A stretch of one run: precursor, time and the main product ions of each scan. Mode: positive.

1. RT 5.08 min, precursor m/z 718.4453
over 40%	412.284 430.296 431.301 466.316 504.262
10 to 40%	256.187 337.253 394.282 411.340 413.289 414.301 448.302 449.308 467.012 476.774 482.350 485.296 488.295 489.292 505.261 522.282 718.441
up to 10%	173.088 247.100 252.153 275.943 316.183 408.334 413.359 434.003 466.369 485.780 486.296 556.298 599.697 656.193

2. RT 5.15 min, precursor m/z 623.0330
over 40%	156.077 164.928 194.085 256.933 285.155 288.042 289.908 295.184 320.791 331.962 340.971 341.232 343.037 347.095 352.046 354.957 371.098 393.072 442.910 443.877 444.111 449.034 453.079 459.128 468.903 473.252 495.987 505.243 525.161 526.242 540.022 582.469 594.233 623.038
10 to 40%	109.100 204.972

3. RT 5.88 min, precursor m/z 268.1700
over 40%	159.068 184.077 210.092
10 to 40%	130.035 145.055 152.917 154.065 172.074 177.044 183.069 196.075 198.087 211.094 268.169
up to 10%	91.056 106.038 113.894 117.058 119.031 127.054 133.097 136.950 143.079 144.051 146.061 148.874 155.072 160.074 170.966 176.925 186.094 196.106 197.075 219.105 224.104 228.111

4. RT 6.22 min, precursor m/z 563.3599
over 40%	294.180 295.187
10 to 40%	290.873 292.166 293.169 307.176 310.174 318.296 349.276 525.156
up to 10%	158.958 164.930 219.133 221.053 223.965 255.005 279.105 280.748 281.218 293.201 294.856 295.249 296.189 297.123 304.158 312.192 324.224 331.118 333.198 355.035 363.190 367.186 373.967 402.080 437.178 491.151

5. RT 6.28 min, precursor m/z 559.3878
over 40%	272.202 288.195
10 to 40%	270.184 273.203 289.200
up to 10%	84.961 111.089 124.084 133.869 136.943 145.035 162.055 195.133 261.168 265.148 270.267 271.189 272.159 272.263 274.220 275.168 280.159 290.213 291.212 293.166 293.203 301.091 319.247 327.976 341.868 358.908 359.959 385.093 415.289 483.075 539.922

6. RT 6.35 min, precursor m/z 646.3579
over 40%	313.272
10 to 40%	109.098 126.049 137.129 144.065 162.077 163.072 166.133 183.093 191.130 212.134 221.228 257.255 290.866 309.968 311.261 313.354 314.278 315.101 329.161 394.164 401.268 409.074 409.846 417.057 441.134 444.279 460.356 475.203 504.033 523.337 529.150 529.242 572.068 582.354 622.060

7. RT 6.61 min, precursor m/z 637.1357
over 40%	536.087
10 to 40%	176.075 260.164 261.170 276.931 289.013 290.004 294.942 307.017 373.187 416.111 459.108 537.093 538.079
up to 10%	154.872 175.051 175.069 204.927 227.219 234.047 238.011 246.076 280.948 284.179 300.001 303.091 312.964 315.200 333.994 369.208 437.188 438.965 491.135 525.284 622.416 637.133

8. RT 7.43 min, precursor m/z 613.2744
over 40%	301.141 335.126
10 to 40%	164.915 231.059 245.079 247.213 297.079 301.201 302.136 333.212 333.242 335.220 335.262 336.128 336.191 336.244 337.198 354.223 387.186 404.163
up to 10%	180.069 247.116 249.057 249.857 250.209 252.131 291.253 303.139 332.244 334.953 338.279 338.387 359.062 389.113 423.278 444.258

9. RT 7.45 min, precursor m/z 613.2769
over 40%	333.246 335.122
10 to 40%	126.930 149.850 164.928 209.114 260.145 263.090 271.094 288.204 293.060 301.141 315.190 323.173 331.188 331.224 333.208 334.179 335.190 335.217 336.121 336.219 337.094 337.188 337.226 337.258 338.191 339.146 351.177 367.115 389.243 390.288 391.804 403.046 419.223 496.280

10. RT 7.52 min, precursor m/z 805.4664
over 40%	527.317
10 to 40%	153.132 184.075 528.315
up to 10%	125.096 185.076 189.146 215.136 228.227 265.248 308.301 340.117 357.183 361.224 381.171 390.279 391.285 393.320 398.251 409.174 429.246 433.200 441.247 445.247 462.170 471.110 527.256 549.304 563.245 581.491 612.376 655.761 660.309 675.179 709.451 791.028

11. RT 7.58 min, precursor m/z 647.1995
over 40%	260.164 406.052 644.202 645.192
10 to 40%	107.095 145.097 178.082 235.052 261.170 322.234 329.201 330.804 338.122 351.155 351.270 367.252 369.258 383.032 403.058 404.045 405.057 406.208 408.049 421.762 474.022 531.109 543.132 544.101 545.092 555.103 556.098 557.112 558.098 628.193 644.322 647.201

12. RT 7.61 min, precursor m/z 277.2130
over 40%	149.023 175.063
10 to 40%	121.027 150.029 164.920 202.092 250.087
up to 10%	90.937 98.983 119.085 124.992 129.071 131.994 147.022 147.069 153.070 165.125 174.984 176.077 177.068 189.075 189.121 190.128 192.907 195.086 195.133 200.864 203.089 205.163 216.102 217.149 244.079 275.151 275.185

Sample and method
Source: Pseudomonas aeruginosa
Instrument: maXis
Treatment: bicarbonate
Strain: PACF09
Data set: Bicarbonate and Pseudomonas 3D
Repository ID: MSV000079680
